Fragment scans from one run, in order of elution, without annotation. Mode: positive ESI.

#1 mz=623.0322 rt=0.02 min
289.931	4
331.943	9
351.951	7
393.964	17
413.971	11
415.966	11
455.981	15
457.979	4
475.989	18
477.985	30
540.003	85
541.005	8
558.016	26
623.032	100

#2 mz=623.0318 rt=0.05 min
289.932	5
290.916	4
331.945	10
351.952	8
393.964	20
413.970	9
415.966	10
455.983	17
457.977	5
475.990	21
477.985	32
540.004	81
541.006	10
558.017	26
623.032	100

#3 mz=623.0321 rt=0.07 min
269.923	4
289.929	5
331.944	9
351.950	6
353.949	4
393.964	16
413.971	11
415.967	11
455.982	13
457.979	6
475.991	17
477.985	29
540.004	85
541.007	9
558.015	26
623.032	100

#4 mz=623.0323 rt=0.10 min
289.932	4
331.945	8
351.952	5
393.963	18
395.959	4
413.970	11
415.965	12
455.983	13
475.989	14
477.985	28
540.005	76
541.006	10
558.016	25
623.032	100

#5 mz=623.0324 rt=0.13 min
289.931	4
331.944	10
351.951	8
393.964	16
413.971	11
415.966	10
455.983	14
457.978	6
475.990	17
477.986	29
540.004	84
541.007	9
558.015	26
623.031	100

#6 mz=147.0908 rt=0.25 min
60.954	5
67.023	5
67.903	4
78.967	5
84.015	20
84.052	100
85.054	11
88.963	5
90.919	5
102.066	5
123.989	5
128.024	5
130.063	5
130.078	5

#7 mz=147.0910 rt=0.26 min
84.016	20
84.052	100
85.055	6
98.977	7
103.980	5
110.949	6
117.030	6
123.992	9
128.023	16
129.027	7
130.062	10

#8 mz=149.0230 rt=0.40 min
60.977	3
73.016	9
74.996	24
76.001	3
91.027	3
93.009	9
102.938	3
104.955	6
114.927	4
114.977	40
115.982	3
118.974	3
120.953	6
122.969	4
123.989	6
132.938	4
132.991	100
133.988	16
134.972	3
134.987	7
138.963	4
149.025	4

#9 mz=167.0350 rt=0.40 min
73.016	6
74.996	7
84.931	18
91.030	4
102.945	2
114.977	5
115.976	2
120.056	3
132.938	2
132.990	77
133.992	5
135.022	2
149.025	8
151.002	100
152.004	13
153.000	3
156.970	3
167.036	8

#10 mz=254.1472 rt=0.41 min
70.035	2
98.033	7
122.073	2
125.047	16
166.113	2
167.098	24
176.001	3
179.002	2
190.993	4
194.113	4
194.970	4
195.095	100
196.101	7
204.928	3
209.009	3
212.981	3
220.973	2
227.019	10
229.000	3
230.993	13
232.977	2
254.147	8

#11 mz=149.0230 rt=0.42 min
73.015	26
74.996	17
102.942	9
105.978	7
114.978	36
116.906	9
123.992	8
132.989	100

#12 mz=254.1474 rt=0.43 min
70.034	6
98.034	4
110.047	3
125.047	21
164.965	4
167.017	4
167.097	38
190.997	6
194.110	8
194.943	3
194.972	3
195.094	100
196.098	9
196.943	3
209.011	3
227.014	11
230.997	7
231.984	3
232.975	3
254.149	9

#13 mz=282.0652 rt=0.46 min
109.077	4
182.042	19
210.039	28
210.074	28
211.042	4
238.070	100
239.072	13
282.063	29

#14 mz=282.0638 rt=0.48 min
119.058	2
153.962	2
172.982	3
182.040	15
183.046	3
210.039	37
210.074	30
211.081	3
238.072	100
239.077	9
262.920	2
282.062	18

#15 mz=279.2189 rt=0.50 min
83.056	6
91.029	4
95.063	7
105.043	4
131.063	5
182.041	27
194.043	7
210.038	39
210.074	26
233.118	5
238.070	100

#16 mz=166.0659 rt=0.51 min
77.009	8
79.025	3
84.930	11
91.027	9
93.042	4
95.022	4
103.028	82
104.032	5
105.018	6
120.056	100
121.059	11

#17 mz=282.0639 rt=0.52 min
182.041	24
183.045	4
210.037	28
210.075	24
211.041	3
211.077	4
238.071	100
239.075	9
282.062	18

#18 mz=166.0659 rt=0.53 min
77.009	7
79.026	4
84.930	10
91.027	10
93.042	6
95.022	2
102.020	2
103.027	78
104.032	3
105.019	7
118.039	3
120.056	100
121.060	8

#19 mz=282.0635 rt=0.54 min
182.041	31
210.039	31
210.073	23
211.041	7
211.080	5
238.071	100
239.074	12
240.078	2
282.063	24

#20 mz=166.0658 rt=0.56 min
77.008	8
79.026	5
84.932	27
91.027	10
93.043	7
103.027	100
104.032	5
105.018	8
107.025	4
118.038	6
120.056	91
121.060	6

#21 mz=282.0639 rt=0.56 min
95.058	2
162.975	2
182.041	29
183.045	2
194.042	2
210.039	43
210.075	34
211.041	8
211.078	6
222.042	2
236.054	2
238.072	100
239.073	13
240.077	2
282.063	31

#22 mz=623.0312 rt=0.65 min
290.915	4
331.943	8
351.951	5
393.965	17
413.971	11
415.967	11
455.982	14
457.976	5
475.990	15
477.985	27
540.005	72
541.006	7
558.014	23
623.032	100

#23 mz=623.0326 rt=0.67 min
289.931	4
331.943	7
351.953	9
353.948	4
393.964	18
413.972	12
415.967	13
455.983	13
457.979	5
475.989	17
477.985	34
540.005	84
541.008	10
558.015	31
623.033	100

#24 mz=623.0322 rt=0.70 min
289.932	4
291.927	4
331.946	7
351.951	5
373.956	4
393.963	18
395.958	4
413.972	9
415.966	11
455.983	12
457.980	6
475.990	16
477.985	29
478.985	4
540.004	82
541.006	9
558.015	25
623.031	100

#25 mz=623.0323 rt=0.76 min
289.932	4
331.944	7
351.951	7
353.949	5
393.963	18
413.970	11
415.966	12
455.984	15
457.978	4
475.991	16
477.986	26
478.985	4
540.004	84
541.008	10
558.016	23
559.019	4
623.031	100

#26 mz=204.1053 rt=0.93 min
115.030	6
117.032	8
118.039	14
144.057	7
146.037	8
148.053	14
149.059	6
170.038	8
176.052	6
176.087	100
177.088	14

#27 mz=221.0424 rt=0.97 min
79.000	3
107.035	10
108.042	64
109.044	5
120.056	3
130.976	4
158.053	4
159.055	4
169.043	5
170.051	4
170.944	4
185.063	85
186.071	100
187.074	7
221.042	27

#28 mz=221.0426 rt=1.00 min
81.029	9
84.930	10
91.027	4
107.034	19
108.042	83
109.045	8
134.922	4
159.058	7
169.040	8
170.050	12
185.064	100
186.071	82
187.075	16
221.044	23

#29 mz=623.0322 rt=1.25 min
289.931	4
331.945	8
351.952	6
393.963	17
413.973	11
415.967	11
455.983	15
457.980	5
475.990	18
477.986	30
478.988	4
540.004	81
541.004	8
558.014	26
623.032	100

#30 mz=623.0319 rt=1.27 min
289.932	4
331.945	8
351.951	8
393.964	18
413.972	10
415.966	11
455.984	14
457.980	5
475.989	19
477.986	31
540.004	77
541.004	8
558.014	25
623.033	100

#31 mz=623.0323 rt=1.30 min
289.931	5
290.915	4
291.929	4
331.945	9
351.951	6
393.963	15
413.971	10
415.965	14
455.983	14
457.980	5
475.989	15
477.986	31
540.004	81
541.006	9
558.015	25
623.032	100

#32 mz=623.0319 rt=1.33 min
289.930	4
331.943	9
351.952	7
353.948	5
393.963	14
413.971	11
415.964	10
455.982	17
475.991	18
477.986	33
540.004	88
541.007	8
558.015	25
623.032	100

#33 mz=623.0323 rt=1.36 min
125.967	4
289.931	5
331.943	6
351.952	6
353.947	5
373.956	4
393.964	15
413.971	9
415.966	10
455.981	14
457.978	5
475.989	14
477.984	28
540.004	74
541.005	10
558.015	28
623.031	100

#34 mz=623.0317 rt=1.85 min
269.925	4
289.932	4
290.915	4
331.943	8
351.953	6
353.948	5
393.964	17
413.972	10
415.967	12
455.983	15
457.977	6
475.991	16
477.985	28
540.004	86
541.007	8
558.016	27
623.032	100

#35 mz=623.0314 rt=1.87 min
287.937	5
289.931	4
331.943	6
351.951	6
393.964	15
413.971	10
415.968	10
455.983	12
457.978	5
475.990	16
477.986	29
478.985	4
540.003	76
541.010	10
558.015	26
623.032	100

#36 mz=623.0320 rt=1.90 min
289.929	5
331.944	9
351.952	7
393.964	19
395.957	4
413.972	12
415.966	12
455.984	15
457.978	6
475.989	18
477.986	32
540.005	86
541.009	9
558.016	26
623.031	100

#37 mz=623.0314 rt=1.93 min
289.933	4
331.944	9
351.951	5
373.957	4
393.964	16
413.972	11
415.966	12
455.984	13
457.979	5
475.988	16
477.985	27
478.988	5
540.004	81
541.007	8
558.015	24
623.032	100

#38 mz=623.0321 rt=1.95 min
289.931	6
331.945	6
351.951	7
393.964	15
413.972	10
415.967	10
455.982	16
457.979	5
475.989	16
477.985	31
540.004	84
541.006	8
558.016	26
623.031	100

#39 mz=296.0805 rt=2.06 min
168.063	5
180.062	4
200.061	5
236.056	43
237.062	4
240.053	7
268.046	18
268.088	3
296.081	100

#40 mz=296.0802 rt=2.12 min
168.057	4
180.060	2
200.055	3
228.084	3
236.057	35
237.056	2
240.054	3
268.047	21
268.088	3
269.051	4
296.079	100

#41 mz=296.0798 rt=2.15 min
130.956	3
168.061	8
208.022	4
228.090	5
236.056	36
237.060	5
240.050	5
268.048	27
268.083	7
296.080	100

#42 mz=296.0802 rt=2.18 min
124.012	5
200.059	4
228.091	5
236.055	34
268.043	24
269.049	5
296.079	100

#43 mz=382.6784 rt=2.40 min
70.035	12
84.016	10
84.051	7
102.026	13
129.078	12
130.066	10
139.065	6
147.091	28
167.062	48
168.065	9
178.033	25
185.071	14
195.060	30
196.043	23
213.072	12
217.118	28
226.139	19
244.151	100
245.115	8
264.120	17
341.670	12
342.172	7

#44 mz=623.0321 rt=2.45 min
289.932	4
331.944	8
351.951	6
393.963	16
413.970	10
415.967	9
455.982	13
457.979	4
475.990	14
477.985	30
540.005	77
541.006	9
558.014	26
623.032	100

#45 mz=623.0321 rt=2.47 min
289.931	5
290.915	4
331.943	9
351.950	6
393.964	17
413.972	10
415.965	12
455.983	15
457.979	5
475.991	18
477.985	35
540.003	84
541.008	9
558.014	30
623.032	100

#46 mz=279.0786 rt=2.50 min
92.022	40
93.029	2
95.033	5
107.034	2
108.018	63
109.021	4
110.034	3
122.046	11
123.053	4
124.063	100
125.066	5
155.990	56
156.993	2
186.014	43
187.017	3
204.026	59
205.029	5
206.023	2
213.097	25
279.078	18

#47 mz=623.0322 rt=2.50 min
269.924	4
289.933	5
290.916	4
331.944	9
351.952	7
353.948	4
393.964	16
413.971	11
415.966	10
455.984	16
457.979	6
475.990	19
477.986	35
540.004	87
541.006	10
558.017	28
623.032	100

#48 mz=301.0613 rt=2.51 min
145.037	16
146.048	5
155.986	5
156.994	5
226.008	11
301.061	100

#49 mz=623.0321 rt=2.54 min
289.932	5
331.943	7
333.942	5
351.950	6
393.964	15
413.970	9
415.966	11
455.984	14
457.979	5
475.988	18
477.985	25
540.004	78
541.004	8
558.015	29
623.032	100

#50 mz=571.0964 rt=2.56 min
226.010	3
293.002	16
294.004	2
301.061	100
302.064	16
303.059	5

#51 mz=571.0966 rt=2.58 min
146.047	4
226.006	7
245.097	3
293.001	18
295.101	3
295.176	4
301.062	100
302.065	27
303.058	4
314.985	5
319.077	3
376.117	3
395.486	3
399.216	3

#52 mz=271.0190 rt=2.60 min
65.007	5
80.021	3
92.022	71
93.025	4
108.018	100
109.022	6
110.034	4
116.002	9
155.990	66
156.992	4
157.987	3

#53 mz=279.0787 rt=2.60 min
65.007	3
92.022	43
93.024	2
95.033	5
107.034	2
108.018	65
109.021	2
110.034	2
122.046	7
123.055	3
124.063	100
125.048	3
125.065	3
155.990	51
156.993	5
186.014	39
187.018	2
188.008	2
204.026	55
205.028	3
213.096	26
279.077	17

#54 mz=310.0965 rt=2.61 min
182.041	6
210.038	17
210.075	10
211.042	3
238.071	100
239.075	13
282.063	26
283.067	3
310.096	40

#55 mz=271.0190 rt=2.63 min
65.007	3
92.022	62
93.025	4
108.018	100
109.023	6
110.033	8
116.004	7
118.000	3
120.028	4
155.990	70
198.074	2
200.990	2

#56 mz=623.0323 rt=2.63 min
289.932	6
290.915	4
331.945	9
351.951	6
373.959	4
393.963	16
413.970	9
415.966	10
455.984	15
475.990	18
477.985	29
540.004	91
541.006	9
558.014	28
623.032	100

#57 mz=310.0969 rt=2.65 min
182.041	10
210.038	34
210.075	21
211.042	5
211.077	4
236.055	2
238.071	100
239.075	13
282.064	82
283.067	11
310.097	62

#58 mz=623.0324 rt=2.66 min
289.932	4
331.945	8
351.951	6
393.963	17
413.970	9
415.965	9
455.983	12
457.980	4
475.989	16
477.985	28
540.004	77
541.006	9
558.014	25
623.032	100

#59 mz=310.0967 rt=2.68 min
182.041	10
210.038	37
210.075	25
211.042	4
211.078	4
236.056	2
238.071	100
239.074	12
282.064	78
283.067	11
310.096	53

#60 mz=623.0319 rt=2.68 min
287.936	4
289.932	5
311.936	4
331.945	8
351.951	6
393.963	16
413.970	10
415.967	11
455.982	14
457.978	5
475.990	16
477.985	32
540.005	81
541.007	8
558.015	31
623.031	100

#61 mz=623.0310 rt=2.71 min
289.931	6
331.945	9
351.949	6
393.963	19
413.971	10
415.966	13
455.983	17
457.978	5
475.990	18
477.985	31
540.004	82
541.010	8
558.015	24
623.033	100

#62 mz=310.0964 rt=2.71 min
182.041	11
210.038	31
210.074	15
211.040	4
211.078	2
236.053	2
238.071	100
239.075	13
282.064	67
283.067	6
310.096	52

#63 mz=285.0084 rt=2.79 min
65.008	3
80.020	2
92.022	65
93.025	4
108.019	96
109.022	4
110.034	5
129.993	11
131.990	3
155.990	100
156.993	6
157.987	3

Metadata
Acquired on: impact HD
Study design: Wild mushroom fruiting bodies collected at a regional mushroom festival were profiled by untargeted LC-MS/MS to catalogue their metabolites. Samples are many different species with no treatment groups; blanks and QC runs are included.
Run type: pooled QC
Title: Mount Pisgah Mushrooms 2019 Samples
MassIVE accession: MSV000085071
